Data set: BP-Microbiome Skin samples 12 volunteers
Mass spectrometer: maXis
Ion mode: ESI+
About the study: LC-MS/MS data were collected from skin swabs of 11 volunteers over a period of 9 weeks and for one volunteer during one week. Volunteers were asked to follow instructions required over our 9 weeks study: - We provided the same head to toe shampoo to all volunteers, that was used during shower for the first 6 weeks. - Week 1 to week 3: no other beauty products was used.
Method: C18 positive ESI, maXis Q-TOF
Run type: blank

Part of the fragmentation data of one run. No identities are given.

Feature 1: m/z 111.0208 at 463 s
mass = [92.950, 97.010, 97.031, 98.007, 99.015, 100.014, 105.896, 106.014, 109.017, 111.018];
I = [34.9, 100.0, 52.7, 47.3, 39.0, 42.5, 25.3, 41.8, 98.6, 52.7];

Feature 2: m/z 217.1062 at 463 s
mass = [153.951, 200.086, 201.855, 201.957, 217.108];
I = [16.0, 31.1, 26.9, 34.4, 100.0];

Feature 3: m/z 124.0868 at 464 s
mass = [123.094, 124.087, 124.286];
I = [20.3, 100.0, 10.1];

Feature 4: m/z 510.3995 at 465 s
mass = [158.966, 205.108, 228.113, 306.909, 315.303, 425.278, 465.382, 493.401, 494.412, 510.396];
I = [33.3, 34.4, 31.1, 29.4, 38.9, 29.4, 85.0, 39.5, 30.0, 100.0];

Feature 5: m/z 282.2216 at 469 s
mass = [130.004, 156.144, 193.051, 210.133, 211.137, 213.149, 221.144, 247.162, 247.241, 282.221];
I = [4.8, 7.5, 5.1, 11.4, 4.9, 5.0, 5.2, 4.9, 5.2, 100.0];

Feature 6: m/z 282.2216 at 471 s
mass = [109.103, 129.092, 135.050, 199.175, 212.137, 225.269, 256.077, 256.899, 259.899, 282.225];
I = [18.6, 23.1, 15.9, 26.9, 20.1, 17.4, 11.0, 29.2, 8.7, 100.0];

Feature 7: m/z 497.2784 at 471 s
mass = [133.087, 163.114, 228.903, 242.193, 272.938, 276.945, 285.013, 441.203, 441.238, 497.278];
I = [12.7, 10.5, 15.6, 14.5, 14.5, 12.5, 13.2, 12.3, 13.6, 100.0];

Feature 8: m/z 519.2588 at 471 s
mass = [141.866, 251.132, 360.762, 369.202, 372.068, 385.759, 402.309, 477.192, 503.240, 519.260];
I = [6.7, 13.1, 6.8, 7.2, 6.7, 6.6, 6.5, 7.7, 6.6, 100.0];

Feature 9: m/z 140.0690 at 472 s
mass = [80.952, 82.942, 96.079, 114.091, 140.069];
I = [11.8, 5.3, 13.1, 14.2, 100.0];

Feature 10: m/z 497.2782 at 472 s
mass = [114.091, 161.021, 190.046, 302.211, 303.931, 441.222, 442.157, 444.987, 495.234, 497.278];
I = [13.8, 12.7, 12.7, 13.8, 14.1, 27.2, 12.4, 12.4, 14.1, 100.0];

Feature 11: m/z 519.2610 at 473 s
mass = [202.910, 313.125, 328.835, 331.219, 449.145, 464.188, 513.080, 516.349, 517.399, 519.259];
I = [7.0, 5.4, 4.6, 4.0, 4.2, 3.9, 3.9, 7.5, 3.9, 100.0];

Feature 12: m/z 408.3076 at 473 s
mass = [81.020, 108.042, 220.166, 221.172, 236.163, 250.180, 250.216, 250.257, 266.169, 372.195];
I = [54.5, 53.7, 57.9, 71.1, 95.8, 74.4, 99.2, 60.4, 100.0, 55.4];

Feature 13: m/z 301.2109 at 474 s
mass = [89.058, 108.092, 158.098, 185.892, 186.864, 204.895, 265.257, 272.917, 277.236, 285.288];
I = [91.0, 97.0, 91.0, 91.0, 56.7, 100.0, 67.1, 82.1, 74.6, 83.5];

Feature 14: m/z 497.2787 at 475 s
mass = [175.134, 210.115, 257.249, 372.218, 384.324, 452.784, 459.220, 482.378, 495.407, 497.281];
I = [17.6, 17.6, 13.9, 15.5, 15.2, 13.6, 17.6, 15.2, 13.6, 100.0];

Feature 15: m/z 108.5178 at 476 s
mass = [88.959, 98.012, 106.013];
I = [34.2, 100.0, 48.7];

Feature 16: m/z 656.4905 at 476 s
mass = [161.079, 229.138, 272.835, 312.795, 339.113, 393.096, 519.266, 529.114, 654.819, 656.495];
I = [20.6, 21.8, 21.4, 24.9, 21.0, 21.8, 22.2, 25.3, 27.2, 100.0];

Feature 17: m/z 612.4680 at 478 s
mass = [171.020, 203.055, 216.930, 221.141, 238.961, 240.852, 350.836, 371.283, 565.663, 612.470];
I = [28.4, 34.2, 32.9, 32.3, 36.1, 25.8, 41.3, 45.2, 32.3, 100.0];

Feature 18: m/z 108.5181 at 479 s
mass = [96.009, 98.014, 106.011];
I = [74.1, 100.0, 17.3];

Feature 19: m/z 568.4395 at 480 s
mass = [115.961, 132.986, 206.900, 285.268, 302.805, 302.999, 339.882, 497.476, 566.609, 568.444];
I = [48.0, 41.7, 41.7, 55.1, 44.1, 39.4, 40.9, 50.4, 54.3, 100.0];

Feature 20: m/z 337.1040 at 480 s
mass = [143.110, 164.914, 207.095, 323.260, 337.104];
I = [66.7, 53.8, 31.2, 21.5, 100.0];

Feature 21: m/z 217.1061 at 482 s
mass = [80.948, 90.975, 119.973, 145.976, 151.940, 199.173, 208.913, 217.104];
I = [16.4, 17.3, 12.2, 9.8, 13.1, 19.6, 13.1, 100.0];

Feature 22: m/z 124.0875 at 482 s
mass = [104.164, 124.087];
I = [10.3, 100.0];

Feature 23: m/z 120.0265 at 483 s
mass = [108.927, 109.056, 111.023, 112.015, 120.027];
I = [30.2, 65.1, 100.0, 86.0, 67.4];

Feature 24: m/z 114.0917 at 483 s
mass = [96.079, 114.093];
I = [22.5, 100.0];

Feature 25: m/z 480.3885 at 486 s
mass = [89.063, 96.015, 133.085, 184.885, 223.067, 254.879, 256.131, 327.225, 435.372, 480.389];
I = [34.8, 44.5, 43.2, 35.5, 37.4, 35.5, 49.0, 38.1, 40.0, 100.0];

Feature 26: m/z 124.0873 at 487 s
mass = [105.956, 124.087];
I = [19.3, 100.0];

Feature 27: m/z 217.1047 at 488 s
mass = [80.947, 135.934, 186.207, 199.164, 215.128, 217.105];
I = [33.8, 29.7, 4.1, 32.4, 34.4, 100.0];

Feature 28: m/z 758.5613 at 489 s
mass = [184.893, 187.016, 226.955, 258.939, 296.895, 346.789, 381.298, 547.727, 756.920, 758.555];
I = [28.6, 31.9, 28.0, 40.1, 31.9, 32.4, 27.5, 32.4, 29.7, 100.0];

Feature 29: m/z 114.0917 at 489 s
mass = [112.104, 114.092];
I = [6.2, 100.0];

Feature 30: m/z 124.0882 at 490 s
mass = [105.953, 124.087];
I = [20.5, 100.0];

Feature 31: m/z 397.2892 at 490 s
mass = [90.977, 132.990, 181.058, 221.126, 278.244, 342.129, 351.850, 367.214, 380.809, 397.291];
I = [38.1, 41.8, 35.1, 32.1, 35.1, 40.3, 38.1, 38.8, 34.3, 100.0];

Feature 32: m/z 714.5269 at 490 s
mass = [117.055, 133.082, 177.110, 184.885, 206.889, 242.846, 599.586, 695.709, 707.362, 714.523];
I = [45.2, 50.4, 40.0, 42.2, 40.7, 37.0, 36.3, 33.3, 34.8, 100.0];

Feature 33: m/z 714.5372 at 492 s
mass = [86.099, 117.058, 132.990, 140.069, 169.190, 252.887, 386.865, 588.611, 592.365, 714.528];
I = [36.7, 38.6, 34.8, 36.1, 36.1, 41.1, 34.8, 38.0, 37.4, 100.0];

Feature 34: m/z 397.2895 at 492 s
mass = [201.187, 205.080, 231.065, 296.296, 307.152, 331.175, 379.322, 381.364, 389.293, 397.295];
I = [21.3, 25.8, 19.6, 30.7, 19.6, 23.1, 26.2, 24.9, 31.6, 100.0];

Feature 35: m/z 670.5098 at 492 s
mass = [99.116, 127.027, 127.145, 184.974, 242.106, 276.158, 366.258, 392.741, 536.760, 670.511];
I = [24.6, 23.1, 29.6, 21.2, 25.4, 28.1, 21.5, 25.4, 21.5, 100.0];

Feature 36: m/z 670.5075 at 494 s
mass = [133.084, 162.080, 177.147, 285.816, 432.822, 456.727, 474.213, 526.432, 535.871, 670.506];
I = [12.1, 12.4, 15.1, 13.8, 14.3, 12.1, 14.6, 11.9, 13.1, 100.0];

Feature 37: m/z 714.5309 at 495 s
mass = [117.090, 140.070, 205.109, 318.850, 358.794, 373.158, 494.735, 550.694, 679.585, 714.539];
I = [40.0, 37.9, 33.1, 33.1, 32.4, 33.1, 32.4, 40.7, 36.5, 100.0];

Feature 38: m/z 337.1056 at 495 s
mass = [115.989, 151.105, 184.888, 199.097, 216.114, 268.905, 286.781, 291.952, 311.906, 337.107];
I = [31.5, 44.5, 26.7, 44.5, 43.1, 47.3, 31.5, 31.5, 33.6, 100.0];

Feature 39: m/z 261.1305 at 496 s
mass = [135.002, 184.105, 202.888, 206.900, 221.105, 255.902, 261.129];
I = [4.3, 17.9, 15.6, 15.6, 25.3, 16.3, 100.0];

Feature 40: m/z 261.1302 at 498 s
mass = [136.178, 186.117, 199.765, 225.150, 233.905, 244.930, 255.902, 261.130];
I = [26.2, 22.8, 48.3, 35.9, 26.2, 31.7, 30.3, 100.0];

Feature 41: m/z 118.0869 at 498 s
mass = [78.980, 92.902, 118.087];
I = [9.7, 9.5, 100.0];

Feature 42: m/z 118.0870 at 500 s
mass = [100.076, 101.265, 118.087];
I = [20.2, 8.0, 100.0];

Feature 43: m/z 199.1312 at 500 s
mass = [159.948, 163.078, 170.067, 171.963, 181.074, 182.957, 199.130];
I = [17.5, 26.3, 20.7, 19.8, 17.5, 12.4, 100.0];

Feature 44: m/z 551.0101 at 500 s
mass = [115.963, 214.108, 348.906, 437.051, 481.213, 504.671, 526.994, 537.002, 537.992, 539.485];
I = [100.0, 61.8, 58.2, 55.5, 53.6, 50.0, 44.6, 79.1, 90.0, 44.6];

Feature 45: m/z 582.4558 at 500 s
mass = [89.042, 95.098, 133.083, 184.893, 205.108, 329.235, 369.794, 449.393, 468.829, 582.456];
I = [47.5, 46.6, 54.2, 43.2, 44.1, 42.4, 43.2, 43.2, 44.1, 100.0];

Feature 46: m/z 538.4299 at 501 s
mass = [140.068, 223.061, 242.849, 284.178, 403.155, 441.317, 494.420, 527.514, 531.686, 538.430];
I = [41.5, 40.7, 38.5, 43.7, 40.7, 38.5, 39.3, 45.9, 42.2, 100.0];

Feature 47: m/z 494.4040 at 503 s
mass = [120.988, 179.098, 208.910, 242.162, 343.332, 350.349, 449.386, 450.435, 492.319, 494.411];
I = [63.1, 57.7, 52.2, 54.1, 54.1, 54.1, 98.2, 64.0, 66.7, 100.0];

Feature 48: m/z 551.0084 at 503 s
mass = [115.961, 218.916, 281.043, 480.973, 529.013, 529.498, 536.996, 537.490, 537.987, 549.198];
I = [45.4, 53.8, 50.4, 47.1, 52.1, 61.3, 100.0, 71.4, 61.3, 50.4];

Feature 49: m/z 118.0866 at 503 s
mass = [81.285, 100.520, 108.519, 118.088];
I = [3.9, 40.5, 35.3, 100.0];

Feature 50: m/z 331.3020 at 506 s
mass = [75.027, 95.016, 127.101, 129.072, 131.090, 180.927, 264.849, 295.279, 329.233, 331.303];
I = [25.4, 23.5, 25.7, 22.8, 27.9, 22.1, 22.5, 22.5, 29.7, 100.0];

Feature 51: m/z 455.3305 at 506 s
mass = [89.055, 156.047, 184.891, 239.155, 379.243, 407.365, 426.718, 427.153, 453.389, 455.335];
I = [20.3, 14.1, 16.4, 15.0, 20.6, 13.0, 16.7, 13.6, 13.0, 100.0];

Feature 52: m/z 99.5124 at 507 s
mass = [84.765, 87.508, 91.823, 97.007, 99.512];
I = [96.0, 86.9, 77.6, 100.0, 90.8];

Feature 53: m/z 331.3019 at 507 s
mass = [101.043, 131.092, 149.058, 150.066, 184.888, 264.878, 273.071, 313.301, 329.198, 331.302];
I = [60.2, 52.2, 46.0, 50.5, 43.4, 72.6, 54.9, 55.8, 58.4, 100.0];

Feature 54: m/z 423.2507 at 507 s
mass = [169.050, 197.071, 225.057, 227.051, 361.213, 378.221, 395.229, 397.235, 400.239, 401.238];
I = [64.9, 45.7, 49.7, 45.7, 53.0, 60.3, 100.0, 49.0, 77.5, 58.3];

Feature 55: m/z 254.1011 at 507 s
mass = [85.100, 116.974, 139.990, 154.118, 156.995, 171.981, 172.096, 195.119, 235.123, 239.139];
I = [57.8, 50.9, 57.8, 36.2, 52.6, 35.4, 100.0, 37.9, 56.1, 37.1];

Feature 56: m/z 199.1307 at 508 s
mass = [80.948, 108.051, 137.967, 156.132, 177.969, 180.874, 192.948, 199.131];
I = [36.9, 58.2, 81.2, 34.4, 54.9, 32.0, 22.1, 100.0];

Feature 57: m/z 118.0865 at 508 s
mass = [117.068, 117.984, 118.087, 118.122];
I = [17.7, 15.4, 100.0, 10.7];

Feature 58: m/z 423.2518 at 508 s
mass = [126.986, 173.017, 239.161, 241.072, 338.103, 359.209, 377.221, 395.227, 396.232, 418.250];
I = [41.7, 41.7, 46.0, 49.7, 41.7, 55.2, 100.0, 81.6, 96.3, 99.4];

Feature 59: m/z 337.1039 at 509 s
mass = [82.946, 191.105, 218.870, 223.058, 242.846, 302.134, 307.748, 335.145, 337.104];
I = [42.1, 24.8, 64.6, 50.4, 34.6, 24.1, 28.6, 46.6, 100.0];

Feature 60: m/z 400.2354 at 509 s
mass = [157.037, 167.019, 179.003, 189.009, 190.997, 235.132, 239.238, 330.271, 384.323, 395.226];
I = [41.6, 43.6, 40.9, 39.6, 41.6, 41.6, 39.6, 38.9, 49.7, 100.0];

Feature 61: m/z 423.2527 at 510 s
mass = [117.006, 153.032, 168.033, 177.014, 191.021, 377.225, 379.218, 395.232, 397.228, 400.236];
I = [37.1, 39.2, 38.7, 37.1, 46.9, 57.7, 44.3, 100.0, 59.8, 60.3];

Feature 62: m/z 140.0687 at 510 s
mass = [122.169, 140.069];
I = [3.9, 100.0];

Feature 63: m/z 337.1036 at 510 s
mass = [125.131, 308.286, 308.895, 321.261, 322.224, 323.264, 334.330, 337.108];
I = [26.9, 30.2, 28.2, 32.9, 26.2, 23.5, 18.1, 100.0];

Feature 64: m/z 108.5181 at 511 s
mass = [98.015, 98.282, 99.385, 99.511, 100.507, 102.057, 108.519];
I = [56.6, 22.6, 21.7, 24.8, 31.4, 8.4, 100.0];

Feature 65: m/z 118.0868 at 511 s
mass = [116.967, 117.103, 117.956, 118.088, 118.126];
I = [3.2, 13.5, 9.8, 100.0, 8.2];

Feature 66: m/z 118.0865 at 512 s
mass = [101.077, 118.087];
I = [14.2, 100.0];

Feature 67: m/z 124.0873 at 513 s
mass = [77.791, 81.572, 124.088];
I = [19.1, 28.9, 100.0];

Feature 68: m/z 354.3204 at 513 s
mass = [95.018, 137.135, 141.077, 163.114, 213.143, 216.925, 240.084, 240.830, 307.215, 331.306];
I = [56.9, 60.5, 51.4, 56.9, 52.3, 52.3, 66.1, 55.0, 49.5, 100.0];

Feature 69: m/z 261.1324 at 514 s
mass = [96.044, 210.877, 255.909, 261.130];
I = [13.9, 4.7, 17.7, 100.0];

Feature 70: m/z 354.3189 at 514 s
mass = [135.084, 149.101, 213.147, 228.047, 297.213, 308.893, 310.829, 331.305, 334.927, 336.785];
I = [85.7, 67.8, 67.8, 59.5, 66.7, 60.7, 69.1, 100.0, 75.0, 71.4];

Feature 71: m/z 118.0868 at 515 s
mass = [76.035, 108.517, 118.087];
I = [5.6, 11.2, 100.0];

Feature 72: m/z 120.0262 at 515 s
mass = [99.019, 109.014, 111.019, 112.017];
I = [58.3, 59.5, 100.0, 87.4];

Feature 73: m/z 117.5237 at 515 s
mass = [99.425, 106.015];
I = [29.5, 100.0];

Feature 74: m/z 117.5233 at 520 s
mass = [81.930, 107.712, 108.523];
I = [9.5, 84.1, 100.0];

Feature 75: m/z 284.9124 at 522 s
mass = [84.098, 95.088, 162.011, 202.871, 216.925, 261.903, 267.141, 279.912, 283.113, 283.220];
I = [100.0, 77.3, 69.3, 65.3, 90.7, 88.0, 74.6, 76.0, 70.7, 92.0];

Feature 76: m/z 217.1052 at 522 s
mass = [112.869, 217.106];
I = [22.5, 100.0];

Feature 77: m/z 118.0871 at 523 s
mass = [118.065, 118.085, 118.111, 118.124];
I = [21.5, 100.0, 18.8, 26.1];

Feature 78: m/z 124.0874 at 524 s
mass = [123.956, 124.088, 124.294, 124.463];
I = [22.4, 100.0, 23.8, 6.5];

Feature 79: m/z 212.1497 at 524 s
mass = [195.003, 195.122];
I = [42.3, 100.0];

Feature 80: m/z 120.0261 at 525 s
mass = [97.011, 107.964, 112.016, 115.965, 116.959];
I = [100.0, 76.6, 90.1, 60.5, 69.1];

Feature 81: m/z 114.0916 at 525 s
mass = [96.943, 102.027, 114.094];
I = [35.0, 54.7, 100.0];

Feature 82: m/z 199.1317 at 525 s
mass = [82.944, 115.963, 156.077, 159.948, 170.797, 175.959, 177.961, 199.131];
I = [16.7, 21.9, 20.2, 24.6, 29.8, 13.6, 29.0, 100.0];

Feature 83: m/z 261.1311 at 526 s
mass = [80.950, 178.117, 200.936, 218.891, 238.894, 249.120, 255.905, 257.900, 261.130];
I = [11.0, 17.0, 15.5, 9.9, 14.0, 3.8, 24.2, 14.4, 100.0];

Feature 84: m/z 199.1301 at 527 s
mass = [90.973, 123.120, 137.986, 140.063, 156.990, 199.131];
I = [20.1, 17.9, 25.6, 19.2, 18.4, 100.0];

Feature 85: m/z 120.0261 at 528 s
mass = [105.996, 112.020, 114.987, 120.028];
I = [85.7, 100.0, 60.3, 93.7];

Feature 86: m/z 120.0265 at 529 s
mass = [88.008, 106.015, 108.024, 109.000, 110.011, 115.967, 117.961];
I = [80.0, 100.0, 89.2, 98.4, 93.8, 72.3, 24.6];

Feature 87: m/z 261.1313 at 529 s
mass = [80.965, 160.132, 173.971, 219.144, 225.111, 261.131];
I = [8.3, 10.2, 15.3, 12.6, 16.1, 100.0];

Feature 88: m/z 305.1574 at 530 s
mass = [90.975, 113.061, 140.007, 180.140, 210.880, 220.066, 253.906, 263.902, 283.903, 305.161];
I = [34.7, 26.6, 30.2, 27.1, 28.1, 26.1, 27.1, 30.2, 25.6, 100.0];

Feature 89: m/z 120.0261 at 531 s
mass = [99.021, 100.011, 111.024, 114.978, 117.956];
I = [94.5, 100.0, 83.5, 54.8, 57.5];

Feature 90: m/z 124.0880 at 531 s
mass = [123.966, 124.040, 124.088, 124.108];
I = [11.0, 9.6, 100.0, 7.0];

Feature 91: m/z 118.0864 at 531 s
mass = [115.963, 118.087];
I = [15.8, 100.0];

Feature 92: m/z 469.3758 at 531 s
mass = [90.977, 96.935, 216.935, 256.918, 276.830, 352.801, 400.756, 424.848, 443.726, 469.379];
I = [54.4, 58.8, 50.9, 51.8, 56.2, 57.0, 65.8, 62.3, 63.1, 100.0];

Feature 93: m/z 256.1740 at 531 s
mass = [90.981, 115.057, 116.068, 133.088, 186.006, 214.108, 215.889, 233.896, 239.152, 252.912];
I = [54.9, 63.7, 53.9, 58.8, 48.0, 49.0, 50.0, 42.2, 100.0, 52.0];

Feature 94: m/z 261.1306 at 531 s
mass = [107.971, 123.147, 179.103, 184.100, 220.872, 238.875, 261.131];
I = [7.7, 9.1, 9.5, 10.6, 6.1, 10.9, 100.0];

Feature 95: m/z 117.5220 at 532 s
mass = [116.141, 117.974];
I = [77.8, 100.0];

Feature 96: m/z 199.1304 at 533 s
mass = [82.952, 132.958, 155.980, 156.169, 162.903, 163.905, 169.951, 187.027, 187.909, 199.131];
I = [13.8, 20.9, 14.8, 12.6, 8.0, 11.1, 20.6, 16.0, 13.8, 100.0];

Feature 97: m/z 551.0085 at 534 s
mass = [80.961, 135.117, 190.904, 216.916, 218.923, 386.776, 386.979, 484.871, 497.467, 539.495];
I = [81.7, 91.5, 100.0, 88.7, 80.3, 87.3, 81.7, 88.7, 91.5, 91.5];

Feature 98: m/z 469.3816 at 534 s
mass = [184.891, 208.916, 213.007, 233.009, 270.247, 344.764, 359.239, 398.221, 433.290, 469.382];
I = [56.0, 80.7, 44.9, 47.7, 46.8, 52.3, 59.6, 47.7, 45.9, 100.0];

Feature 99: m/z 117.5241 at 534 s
mass = [93.023];
I = [100.0];

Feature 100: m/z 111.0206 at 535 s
mass = [88.004, 96.017, 98.005, 105.937, 106.013, 107.010, 109.020, 111.020];
I = [50.4, 46.5, 8.7, 35.4, 48.0, 17.3, 100.0, 99.2];

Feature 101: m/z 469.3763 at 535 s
mass = [181.953, 208.884, 232.985, 275.944, 287.175, 289.938, 300.965, 327.197, 392.785, 469.379];
I = [36.4, 32.1, 32.7, 38.3, 39.5, 33.3, 37.6, 34.0, 34.0, 100.0];

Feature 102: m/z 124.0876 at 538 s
mass = [93.956, 124.089];
I = [11.4, 100.0];

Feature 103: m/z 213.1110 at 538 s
mass = [133.087, 135.110, 141.051, 195.123, 196.101, 197.108, 199.075];
I = [46.4, 66.4, 30.9, 100.0, 59.1, 43.6, 55.5];

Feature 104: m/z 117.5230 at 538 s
mass = [96.542, 109.517];
I = [100.0, 67.3];

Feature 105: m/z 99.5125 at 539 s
mass = [99.076, 99.518];
I = [71.0, 100.0];

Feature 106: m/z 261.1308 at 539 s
mass = [144.993, 195.867, 210.889, 227.891, 253.045, 261.131];
I = [21.6, 15.5, 16.7, 6.1, 8.7, 100.0];

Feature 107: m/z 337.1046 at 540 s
mass = [90.977, 93.000, 98.103, 125.136, 133.084, 184.887, 225.882, 251.917, 252.884, 335.302];
I = [70.9, 67.1, 73.4, 100.0, 56.9, 63.3, 62.0, 62.0, 58.2, 51.9];

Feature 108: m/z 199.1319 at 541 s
mass = [130.942, 133.973, 155.973, 192.995, 199.133];
I = [30.1, 30.6, 20.7, 5.2, 100.0];

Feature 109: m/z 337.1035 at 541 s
mass = [208.936, 229.192, 266.200, 293.098, 296.864, 312.869, 319.284, 330.857, 335.145, 337.102];
I = [20.4, 24.6, 36.0, 24.6, 19.0, 13.3, 28.4, 15.2, 28.4, 100.0];

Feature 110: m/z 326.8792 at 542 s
mass = [80.948, 90.977, 107.973, 158.959, 185.884, 200.865, 222.927, 258.130, 260.952, 261.897];
I = [32.0, 100.0, 46.7, 38.5, 31.2, 48.4, 37.7, 50.0, 40.2, 40.2];

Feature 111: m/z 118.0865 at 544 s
mass = [93.555, 97.621, 101.297, 108.519, 118.088];
I = [7.1, 19.4, 6.1, 24.5, 100.0];

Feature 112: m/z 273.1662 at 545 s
mass = [90.977, 91.044, 107.964, 119.960, 121.042, 206.897, 214.065, 273.165];
I = [38.6, 14.3, 47.9, 40.3, 53.8, 30.2, 41.2, 100.0];

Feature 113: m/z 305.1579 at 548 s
mass = [90.977, 113.055, 164.914, 175.008, 175.895, 218.926, 258.891, 260.875, 289.170, 305.157];
I = [46.9, 27.2, 40.1, 38.1, 49.7, 36.7, 27.2, 30.6, 28.6, 100.0];

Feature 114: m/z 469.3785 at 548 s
mass = [104.971, 115.111, 255.000, 287.180, 298.861, 300.858, 381.791, 444.937, 453.745, 469.372];
I = [50.4, 38.9, 46.0, 60.2, 38.1, 46.9, 46.0, 43.4, 56.6, 100.0];

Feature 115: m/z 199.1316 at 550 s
mass = [133.978, 155.975, 156.978, 158.178, 158.989, 162.906, 173.070, 199.131];
I = [27.5, 28.8, 16.1, 13.6, 21.2, 22.0, 17.8, 100.0];

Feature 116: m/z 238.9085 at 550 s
mass = [90.978, 117.982, 151.095, 162.908, 195.123, 223.159, 224.125, 237.140];
I = [100.0, 53.6, 47.3, 42.0, 42.8, 50.0, 39.3, 42.0];

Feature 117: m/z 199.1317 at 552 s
mass = [80.950, 89.941, 97.946, 135.969, 163.147, 180.898, 199.130];
I = [27.5, 16.1, 18.0, 14.2, 21.3, 15.6, 100.0];

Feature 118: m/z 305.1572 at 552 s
mass = [90.886, 90.986, 113.068, 144.986, 240.877, 263.892, 281.914, 287.159, 300.038, 305.158];
I = [19.8, 25.0, 15.6, 16.0, 22.6, 15.6, 20.1, 16.7, 17.4, 100.0];
